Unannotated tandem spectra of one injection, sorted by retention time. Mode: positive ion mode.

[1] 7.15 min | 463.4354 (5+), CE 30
#peak_mz	intensity %
171.0778	11
173.0925	26
184.1083	18
201.0870	22
209.0927	29
213.0876	68
215.1390	34
225.6462	16
226.1189	100
240.1339	29
244.0882	12
244.1286	32
260.1964	17
276.1220	16
294.1340	25
300.0595	14
328.4457	14
344.1279	30
353.0209	15
391.1621	35
439.8472	19
585.2512	23
827.4662	24
841.4320	26
1021.5823	22

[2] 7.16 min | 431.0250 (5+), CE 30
#peak_mz	intensity %
173.0921	34
185.0919	27
197.1282	32
201.0868	51
209.0920	66
213.0869	96
215.1387	58
216.1331	31
226.1185	100
240.1338	82
244.1288	40
260.1968	53
344.1269	47
415.1645	25
456.2090	62
475.3249	62
497.3064	32
552.8230	34
561.8291	32
587.2505	26
603.4163	41
618.3682	29
718.4412	45
719.4106	42
847.5012	27
865.5115	88
866.5213	33
993.6114	27

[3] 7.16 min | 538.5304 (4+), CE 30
#peak_mz	intensity %
197.1282	15
201.0869	20
213.0868	29
215.1389	35
216.1339	13
226.1185	45
240.1337	37
244.1287	23
260.1967	26
344.1268	20
475.3240	23
497.3071	14
585.2509	100
586.2545	30
587.2541	16
603.4185	23
618.3727	14
640.2897	12
673.8862	13
701.4003	13
716.2894	20
718.4368	21
719.4152	15
865.5132	40
866.5202	17
993.6042	12
994.6112	12
1122.6548	13

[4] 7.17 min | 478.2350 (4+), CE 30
#peak_mz	intensity %
147.1126	29
173.0916	19
197.1284	21
198.1239	21
201.0870	31
209.0918	23
213.0867	58
215.1385	45
216.1355	23
226.1189	63
234.1447	56
240.1342	48
243.1345	12
244.1284	50
344.1273	37
362.2400	41
391.1956	22
399.1270	21
497.7802	21
553.7996	19
585.2503	100
586.2523	27
597.8241	12
624.3358	58
752.4371	34
881.4788	38
882.4645	12
994.5529	12

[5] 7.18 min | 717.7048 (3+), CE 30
#peak_mz	intensity %
209.0922	27
213.0868	67
226.1184	100
240.1341	26
244.1289	49
260.1966	34
344.1258	42
415.1643	26
475.3217	21
544.2059	43
585.2472	21
603.4183	35
657.2952	16
719.4141	21
787.3341	18
847.4987	9
848.5108	9
865.5103	45
866.5182	17
889.9688	29
890.4657	43
890.9610	13
916.3752	19
917.3848	10
993.6167	20
1122.6509	19
1123.6460	14
1236.7413	9

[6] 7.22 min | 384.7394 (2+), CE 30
#peak_mz	intensity %
55.0550	5
70.0657	8
72.0813	100
73.0847	4
86.0968	29
90.0553	22
129.1022	8
157.0968	9
276.6840	8
410.2494	8
566.3427	7
612.3812	11
651.4274	6
669.4037	15
670.4097	6

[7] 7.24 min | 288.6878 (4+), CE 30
#peak_mz	intensity %
81.0702	30
84.0815	13
102.0916	58
114.5653	6
123.1170	93
124.1202	6
130.0861	21
143.0939	35
145.0499	21
162.0759	6
164.6097	6
183.0279	5
184.0324	11
184.1327	13
193.1381	52
193.6398	6
202.1074	100
203.1105	12
223.4868	6
228.1231	5
233.1166	5
243.1458	19
243.6485	5
245.1492	13
293.1896	5
302.1963	25
345.2388	13
402.2115	12

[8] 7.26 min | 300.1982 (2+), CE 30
#peak_mz	intensity %
57.0706	25
67.0548	7
81.0703	13
84.0811	7
85.0652	26
99.0443	9
102.0916	6
123.1168	44
140.1431	10
159.0651	35
162.0760	10
176.0920	9
184.1332	24
184.6353	6
202.1072	63
203.1103	6
216.1228	100
217.1256	10
221.6254	14
230.1385	12
250.1540	95
250.6558	30
302.1962	24
324.2169	13
341.2431	8
416.2271	7
459.2703	31
460.2720	6

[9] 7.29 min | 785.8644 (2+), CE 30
#peak_mz	intensity %
134.0444	32
136.0617	100
141.1020	50
169.0966	61
183.1126	22
201.1234	27
233.1125	50
238.1170	19
241.0820	36
243.1329	37
259.0919	70
325.1507	11
348.0700	50
439.0999	66
439.2302	11
467.2253	33
475.2228	24
538.2610	29
625.2921	11
712.3248	27
751.3442	10
769.3481	42
770.3476	11
949.4341	97
950.4446	53
967.4420	45
968.4478	36
1081.5410	10

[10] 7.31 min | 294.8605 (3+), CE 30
#peak_mz	intensity %
81.0703	24
84.0811	11
85.0652	16
114.5653	11
120.0810	13
123.1169	77
143.0939	99
143.5957	11
145.0494	13
159.0650	15
162.0757	20
166.0860	11
184.1330	20
190.1245	19
202.1073	100
203.1113	10
216.1227	38
227.1391	8
230.1174	57
231.1211	13
245.1492	17
248.1278	47
249.1315	11
250.1540	55
250.6552	16
302.1955	44
324.2176	9
459.2684	13

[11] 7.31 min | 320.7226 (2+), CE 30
#peak_mz	intensity %
70.0656	22
72.0813	79
84.0812	13
86.0968	23
101.1075	5
129.1022	19
143.1178	100
144.1212	6
147.1127	17
171.1126	16
199.1802	10
226.1544	18
244.1652	88
245.1684	12
357.2502	7
470.3341	6

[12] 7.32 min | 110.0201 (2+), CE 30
#peak_mz	intensity %
69.0704	7
87.0044	100
87.5060	6
94.0122	4
96.0096	24
98.5123	17
113.9638	21
131.9742	21

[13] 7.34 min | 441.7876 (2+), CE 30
#peak_mz	intensity %
70.0659	9
81.0706	11
84.0811	12
86.0973	11
123.1169	59
143.0946	9
159.0652	16
184.1338	21
184.1697	29
202.1073	29
216.1228	100
217.1271	8
234.1775	25
245.1497	10
250.1550	8
264.6680	9
284.1856	19
284.6832	67
285.1843	32
291.1932	21
334.7271	52
335.2289	25
391.7443	22
392.2450	10
441.7867	13
485.2869	19
585.3741	21
586.3793	8

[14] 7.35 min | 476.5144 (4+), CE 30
#peak_mz	intensity %
139.2649	15
147.0780	16
159.0768	44
169.4713	17
214.4106	19
232.8425	20
295.0916	35
326.0029	22
432.1756	27
525.3018	60
525.8033	60
565.3220	49
573.8288	60
574.3361	100
610.3327	46
717.5225	33
733.3818	26
757.4128	33
785.4150	37
901.8095	35

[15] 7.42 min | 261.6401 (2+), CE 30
#peak_mz	intensity %
56.0502	61
61.0113	22
70.0658	30
84.0812	11
104.0531	100
116.0531	4
120.0808	15
129.1022	92
130.1052	4
226.1543	27
294.1815	15
391.2339	6

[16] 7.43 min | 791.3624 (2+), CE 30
#peak_mz	intensity %
110.0711	34
129.1020	82
136.0756	100
148.0602	46
171.1130	15
193.0969	45
199.1075	21
209.1397	38
212.1024	17
221.0921	19
227.0661	32
237.1339	65
238.1178	33
245.0759	36
256.1293	34
263.0874	49
331.1505	71
333.1652	53
349.1596	28
351.1772	56
374.1182	17
391.1971	50
448.2263	59
548.2338	18
561.3134	36
562.2756	47
663.2651	20
772.4091	32

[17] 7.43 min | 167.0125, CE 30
#peak_mz	intensity %
84.9601	53
102.9705	16
120.0809	100
120.9809	9
121.0843	13
142.9670	4
143.9967	7
149.0232	33

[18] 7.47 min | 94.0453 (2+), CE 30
#peak_mz	intensity %
53.0394	10
59.5217	9
67.0548	6
68.5269	9
71.0296	100
71.5303	9
72.0284	6
78.0374	5
80.0348	56
80.5354	9
82.5375	21
91.0546	26
91.5424	6
92.0578	4
100.0247	5
105.0449	6
118.0352	5

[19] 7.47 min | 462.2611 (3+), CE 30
#peak_mz	intensity %
102.0555	5
118.8582	4
120.0808	16
129.1022	100
173.1282	10
183.1497	5
187.1090	6
201.1226	5
226.1547	47
228.9068	4
247.1294	5
256.1656	8
259.0798	6
268.0535	4
301.1447	4
325.2233	15
329.1481	5
375.2229	6
444.8391	4
472.2756	26
614.3107	8
1335.7086	5

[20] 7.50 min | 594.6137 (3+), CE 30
#peak_mz	intensity %
129.1022	100
130.1054	8
185.0920	6
209.0917	8
213.0866	21
226.1183	33
234.1447	7
240.1338	15
244.1284	17
344.1262	11
349.1724	6
355.1598	6
373.1799	6
391.1967	8
405.2131	6
415.1643	6
496.2397	7
502.2269	5
519.2925	9
544.2054	10
585.2528	21
586.2556	9
624.3365	9
648.3311	6
716.2912	8
735.3660	5
753.3783	7

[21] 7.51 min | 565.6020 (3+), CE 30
#peak_mz	intensity %
129.1022	100
130.0862	13
130.1054	8
147.1128	14
185.0922	9
201.0868	8
213.0866	28
215.1389	9
226.1183	26
240.1337	26
244.1299	12
262.1391	16
344.1276	15
355.1597	7
391.1967	9
409.2071	31
410.2098	7
415.1653	8
537.3029	23
544.2057	11
585.2508	42
586.2538	10
648.3328	14
666.3472	19
667.3481	7
716.2919	13
779.4374	14
979.5042	7

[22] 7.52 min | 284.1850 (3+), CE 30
#peak_mz	intensity %
81.0703	27
84.0813	7
95.0860	7
102.0914	5
114.5654	10
123.1169	70
124.1202	6
143.0939	67
143.5955	6
145.0496	18
156.1023	9
162.0760	7
184.1330	16
184.6348	5
190.1244	13
190.4582	5
202.1072	100
203.1113	9
214.6182	5
227.1375	10
228.1228	6
243.1461	32
243.6486	7
245.1492	12
284.1871	10
324.2177	5
402.2120	8

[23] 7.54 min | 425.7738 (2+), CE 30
#peak_mz	intensity %
70.0657	17
81.0703	6
84.0812	8
86.0968	9
92.6728	5
116.0705	6
120.0809	5
123.1167	49
129.1019	9
143.0939	6
184.1338	28
202.1070	48
264.6667	6
284.1868	8
284.6828	100
285.1833	31
297.6914	5
304.4585	5
311.0666	8
317.5285	5
341.1481	16
342.1520	5
384.7342	55
385.2371	19
389.1695	8
390.1721	5
425.7737	52
485.2868	8

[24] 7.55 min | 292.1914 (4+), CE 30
#peak_mz	intensity %
81.0704	24
84.0813	7
85.0652	7
92.6754	6
95.0858	6
114.5657	7
123.1168	79
143.0939	84
145.0496	10
159.0654	10
162.0761	8
184.1327	12
190.1244	7
193.1389	22
202.1073	100
216.1234	36
227.1389	7
245.1491	11
250.1537	23
275.2009	19
302.1962	18
416.2278	6
459.2677	7
518.3329	6
666.5766	6
779.4822	6
904.5037	8
1104.5743	5

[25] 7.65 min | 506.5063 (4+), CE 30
#peak_mz	intensity %
173.0920	15
197.1288	12
201.0866	22
209.0924	7
213.0864	35
215.1385	41
216.1330	23
226.1182	42
240.1341	33
244.1288	25
260.1972	23
344.1277	19
344.2299	15
373.1745	8
391.1969	7
433.2599	13
456.2071	7
475.3241	20
478.2296	8
544.2042	13
585.2507	100
586.2527	30
587.2535	14
716.2932	20
737.4218	28
738.4183	12
865.5143	19
994.5569	19

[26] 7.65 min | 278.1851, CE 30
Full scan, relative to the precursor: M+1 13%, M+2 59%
#peak_mz	intensity %
57.0706	28
149.0232	100

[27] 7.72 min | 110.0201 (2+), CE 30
#peak_mz	intensity %
69.0704	6
87.0044	100
87.5059	6
94.0121	5
96.0096	25
97.0098	4
98.5123	20
113.9637	19
131.9741	22

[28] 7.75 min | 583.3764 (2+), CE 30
#peak_mz	intensity %
84.0811	24
86.0970	12
102.0915	100
123.1168	28
128.1074	4
129.1022	13
166.1588	4
202.1073	27
216.1230	58
284.1855	10
298.2004	4
325.7216	5
334.7271	12
375.7650	13
385.2700	9
476.3145	7
485.2840	12
768.4585	4
982.5703	4

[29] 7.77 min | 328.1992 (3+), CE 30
#peak_mz	intensity %
81.0702	24
84.0813	5
102.0917	4
114.5658	11
123.1169	71
124.1201	4
143.0939	100
143.5963	16
145.0499	11
156.1022	4
159.0650	5
184.1336	12
190.1245	23
202.1072	91
203.1105	10
216.1222	34
227.1391	10
243.1451	5
245.1495	23
250.1523	19
324.2187	6
402.2136	5
416.2297	11

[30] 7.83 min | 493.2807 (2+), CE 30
#peak_mz	intensity %
70.0657	31
72.0813	100
84.0811	14
86.0968	29
129.1020	31
169.0971	14
187.1079	25
202.1068	4
215.1014	27
226.1545	49
227.1582	9
229.2018	5
265.0845	10
284.1234	6
325.2232	16
450.2372	5
464.2532	14
472.2767	22
473.2825	6
493.2801	84

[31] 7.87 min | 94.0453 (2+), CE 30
#peak_mz	intensity %
53.0393	10
59.5218	11
62.0243	4
67.0548	5
68.5269	7
71.0296	100
71.5301	13
72.0284	6
78.0374	5
80.0348	55
80.5354	8
81.0334	5
82.5375	22
91.0546	21
91.5429	5
100.0247	5
105.0449	7
118.0353	5

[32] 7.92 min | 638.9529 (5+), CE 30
#peak_mz	intensity %
226.1544	51
229.1182	52
283.1757	21
294.1816	19
312.1543	24
328.1848	16
426.1970	57
576.3473	56
577.3547	21
643.3843	66
643.8858	40
644.3835	44
699.3975	24
704.4420	44
707.9039	70
708.4060	39
812.4152	42
817.5298	22
821.4670	18
821.9529	16
911.4708	83
912.4791	44
1139.5963	100
1140.5985	22
1141.5930	19
1238.6410	41
1239.6633	51
1286.7655	16

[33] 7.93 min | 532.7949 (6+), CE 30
#peak_mz	intensity %
226.1538	67
227.1049	41
229.1183	100
283.1740	57
294.1805	75
314.1029	41
426.2005	55
576.3499	59
619.2299	41
643.3813	59
644.3865	61
697.3771	56
698.8926	56
699.3959	69
779.0635	58
798.3910	60
812.4211	81
911.4891	56
912.4841	70
1069.9119	56
1139.5953	74
1163.1758	61
1504.5847	64
2274.2085	67
2659.5332	62

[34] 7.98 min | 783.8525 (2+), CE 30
#peak_mz	intensity %
120.0808	13
129.1022	100
213.0866	10
226.1179	23
240.1337	20
244.1277	9
258.1449	5
344.1275	8
409.2069	9
415.1632	9
516.2128	5
544.2072	13
657.2910	5
916.3642	7

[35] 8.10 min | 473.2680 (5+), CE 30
#peak_mz	intensity %
169.1333	100
197.1285	49
209.0919	41
219.1492	40
226.1189	41
239.1497	47
240.1340	73
243.1444	21
310.1756	41
372.1867	43
476.2650	23
485.2726	24
496.2406	44
516.9680	39
517.2985	40
525.7961	36
599.3364	59
600.2943	46
655.8732	23
656.3778	39
708.4001	55
710.9074	22
720.4209	24
836.4966	57
951.5264	46
952.5225	20
1050.5939	45
1197.6565	21

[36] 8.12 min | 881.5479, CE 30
#peak_mz	intensity %
426.2133	58
444.2271	100
471.2544	70
543.2974	54
608.3151	98
608.8148	68
609.3174	50
646.3066	60
673.3326	47
707.3618	54
731.3761	75
731.6248	52
745.3831	87
746.3856	51
755.8846	45
756.1383	72
756.3862	84
756.6414	61
756.8839	61
780.8997	27
781.4004	47
785.0690	44
785.4075	49
796.8956	47
841.4354	45
846.4183	56
858.4577	86
859.4640	55

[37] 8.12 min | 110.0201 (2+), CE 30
#peak_mz	intensity %
55.0550	6
69.0705	22
87.0044	100
87.5057	6
96.0096	34
97.0097	4
98.5123	17
113.9638	21
131.9742	22

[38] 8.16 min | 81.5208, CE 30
#peak_mz	intensity %
53.0029	17
53.0394	48
54.0345	28
55.0186	16
55.0550	5
56.9655	6
62.9907	26
65.0392	4
67.0424	7
79.0547	100

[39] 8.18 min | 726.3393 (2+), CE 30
#peak_mz	intensity %
102.0552	6
120.0810	5
129.1022	100
130.1059	8
213.0868	9
226.1185	15
240.1338	19
244.1279	8
294.1809	9
344.1269	6
415.1649	5
544.2089	11
545.2093	5

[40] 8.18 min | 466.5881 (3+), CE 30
#peak_mz	intensity %
101.0715	12
102.0553	12
120.0809	100
121.0846	4
129.1024	5
143.1180	7
147.1129	11
155.0816	5
171.1128	4
201.0869	18
294.1808	13
323.1470	4
345.1447	15
438.7730	6
503.2966	5
791.4440	5

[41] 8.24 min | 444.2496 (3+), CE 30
#peak_mz	intensity %
116.0707	17
120.0808	46
129.1021	100
166.0863	27
169.1333	21
197.1280	15
209.0916	21
222.1237	8
226.1174	19
228.1343	8
239.1501	60
240.1331	53
243.1443	22
257.1598	15
325.1868	18
335.2078	15
353.2177	20
354.1771	8
359.0272	22
370.2450	24
372.1859	35
407.2634	15
485.2718	17
517.3110	13
518.3000	15
582.2888	8
600.2955	38
601.3031	8

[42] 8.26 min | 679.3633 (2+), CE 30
#peak_mz	intensity %
116.0709	5
129.1022	34
143.0813	6
143.1177	100
144.1210	5
161.0917	6
171.0762	19
171.1125	37
199.1070	7
226.1188	11
227.1026	15
240.1338	19
244.1289	15
246.1810	11
258.1440	5
323.1710	5
341.1829	6
356.1448	21
361.2070	6
469.2304	8
500.2671	6
531.3129	11
611.3362	7
644.3943	5
754.3620	7
773.4397	5
999.5356	16
1000.5395	7

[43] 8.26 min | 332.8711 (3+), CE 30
#peak_mz	intensity %
81.0703	24
84.0814	8
99.0443	9
102.0917	6
115.0390	9
123.1168	74
124.1203	7
140.1431	6
143.0938	28
145.0496	10
156.1025	5
159.0650	29
176.0922	8
184.1329	18
202.1071	81
203.1106	8
216.1227	100
217.1262	10
221.6259	6
243.1472	7
250.1540	50
250.6556	16
261.4968	5
284.1857	6
324.2163	10
341.2440	5
416.2282	21
459.2697	12

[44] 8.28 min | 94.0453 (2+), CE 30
#peak_mz	intensity %
53.0393	7
59.5218	7
68.5270	9
71.0296	100
71.5302	12
72.0284	7
78.0373	6
80.0348	51
80.5354	5
82.5375	24
91.0546	16
105.0449	5

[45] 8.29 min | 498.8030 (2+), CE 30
#peak_mz	intensity %
70.0657	6
81.0704	10
84.0811	10
115.0391	7
123.1168	45
159.0650	12
184.1328	6
202.1074	27
216.1226	100
217.1261	7
284.1856	14
284.6832	33
285.1846	10
291.1926	10
297.6903	6
322.2483	9
391.7424	20
392.2436	8
435.3332	32
436.3374	12
453.3427	46
454.3450	18
485.2832	15
699.4042	8

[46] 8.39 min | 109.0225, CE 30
#peak_mz	intensity %
77.9991	4
86.0068	10
87.0044	100
94.0121	6
96.0096	26

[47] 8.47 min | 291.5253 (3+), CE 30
#peak_mz	intensity %
62.0607	7
81.0704	31
84.0811	16
85.0652	8
95.0864	5
102.0916	100
105.0337	8
123.1168	90
124.1204	6
130.0647	19
143.0941	5
145.0493	5
149.0595	62
155.6042	5
184.1331	23
193.1387	58
193.6389	8
202.1075	54
206.1174	55
245.1520	26
245.6526	16
302.1956	30
303.1978	5
324.2165	8
341.2444	6
345.2395	8
406.2244	15
449.2644	5

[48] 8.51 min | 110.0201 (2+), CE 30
#peak_mz	intensity %
69.0704	6
87.0044	100
87.5055	6
94.0121	4
96.0096	38
97.0098	4
98.5122	16
113.9638	21
131.9742	21

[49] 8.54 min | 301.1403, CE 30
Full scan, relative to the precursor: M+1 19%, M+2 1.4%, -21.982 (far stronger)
#peak_mz	intensity %
147.1461	5
245.0770	9
255.1141	10
301.1389	100

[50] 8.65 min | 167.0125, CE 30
#peak_mz	intensity %
84.9601	40
102.9705	11
120.0809	100
120.9810	6
121.0842	14
131.0490	4
142.9669	4
143.9965	4
149.0232	23

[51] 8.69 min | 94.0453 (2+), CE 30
#peak_mz	intensity %
53.0393	11
59.5218	10
62.0244	5
67.0548	5
68.5270	9
71.0296	100
71.5301	13
78.0373	6
80.0348	54
80.5353	9
81.0335	5
82.5375	26
83.0381	5
91.0546	25
91.5425	7
94.0454	4
100.0246	5
105.0450	5
118.0350	4

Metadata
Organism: Mus musculus
Mass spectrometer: Thermo Q Exactive Orbitrap
Sample: treatment: unilateral ischemia-reperfusion (UIR); method: positive mode; time: day 21 after surgery; strain: C57BL/6; material: kidney
Project: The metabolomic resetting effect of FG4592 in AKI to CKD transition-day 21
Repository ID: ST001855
